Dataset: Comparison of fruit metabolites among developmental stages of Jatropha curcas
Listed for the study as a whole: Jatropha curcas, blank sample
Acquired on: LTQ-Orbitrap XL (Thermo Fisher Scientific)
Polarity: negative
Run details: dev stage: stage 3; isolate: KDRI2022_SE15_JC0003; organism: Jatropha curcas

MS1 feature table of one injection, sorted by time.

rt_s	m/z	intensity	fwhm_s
1039	617.098	7.5e4	8
1039	946.289	7.4e4	8
1041	337.092	1.6e5	8
1041	331.066	1.5e5	15
1041	271.045	8.5e4	8
1041	986.248	8.2e4	12
1041	1097.471	7.0e4	7
1042	541.053	2.0e5	10
1042	601.118	1.6e5	17
1044	586.051	3.6e5	7
1044	285.061	2.1e5	9
1044	741.186	2.1e5	10
1044	475.144	1.0e5	5
1046	656.056	7.0e5	16
1046	649.154	5.7e5	9
1046	1313.119	4.2e5	52
1046	659.181	3.3e5	7
1046	613.175	2.0e5	9
1046	1299.316	1.1e5	9
1046	678.195	9.3e4	9
1046	657.561	6.7e4	31
1048	672.157	2.2e5	9
1048	1151.067	1.5e5	19
1048	926.242	1.5e5	7
1048	493.043	1.2e5	11
1048	797.102	8.1e4	7
1048	613.111	7.1e4	7
1048	204.030	7.0e4	7
1049	628.569	3.4e5	18
1049	575.030	1.4e5	14
1049	199.054	6.7e4	31
1051	327.108	6.0e5	7
1051	373.113	4.6e5	9
1051	1256.641	3.6e5	9
1051	706.576	3.5e5	9
1051	717.597	2.3e5	9
1051	737.551	1.7e5	11
1051	676.217	1.0e5	9
1051	627.155	1.0e5	16
1051	165.055	8.2e4	7
1051	645.554	7.1e4	16
1051	1284.627	7.0e4	7
1053	497.129	4.7e5	9
1053	451.124	2.3e5	9
1053	802.121	1.8e5	11
1053	153.019	9.6e4	11
1053	629.070	9.4e4	16
1053	728.269	9.2e4	11
1053	609.555	8.7e4	9
1053	797.140	8.6e4	7
1053	1042.728	7.9e4	13
1055	495.077	3.7e5	18
1055	1072.300	2.2e5	9
1055	621.072	1.9e5	9
1055	643.186	1.7e5	9
1055	943.160	1.3e5	9
1055	341.087	1.1e5	11
1055	800.233	9.9e4	9
1055	319.096	9.1e4	9
1055	603.104	8.4e4	11
1057	735.067	1.0e5	12
1057	621.115	9.5e4	9
1057	444.922	6.8e4	31
1057	636.549	6.7e4	14
1058	791.093	1.5e5	23
1058	722.183	7.4e4	7
1060	672.243	2.9e5	9
1060	503.197	2.5e5	9
1060	581.150	2.4e5	9
1060	1133.302	2.1e5	11
1060	1049.287	1.5e5	75
1060	647.275	1.1e5	5
1060	576.539	1.1e5	9
1060	1154.085	1.1e5	53
1062	387.129	3.6e5	7
1062	787.098	1.6e5	12
1062	1145.114	1.5e5	9
1062	1107.077	8.4e4	19
1062	543.103	7.0e4	7
1064	232.119	2.4e5	9
1064	609.144	1.8e5	9
1065	179.052	1.2e5	11
1065	654.040	1.1e5	14
1065	323.098	7.9e4	12
1065	507.113	6.7e4	16
1067	417.103	1.7e5	7
1067	814.211	1.3e5	12
1067	967.067	1.1e5	12
1067	797.140	1.1e5	9
1069	492.035	6.5e5	21
1069	1151.067	3.3e5	14
1069	633.071	1.5e5	18
1069	651.082	1.2e5	18
1069	330.166	1.2e5	7
1069	483.029	1.0e5	21
1069	1133.057	9.6e4	11
1069	511.108	9.4e4	7
1069	199.055	7.9e4	47
1069	685.071	7.4e4	9
1069	477.160	6.7e4	9
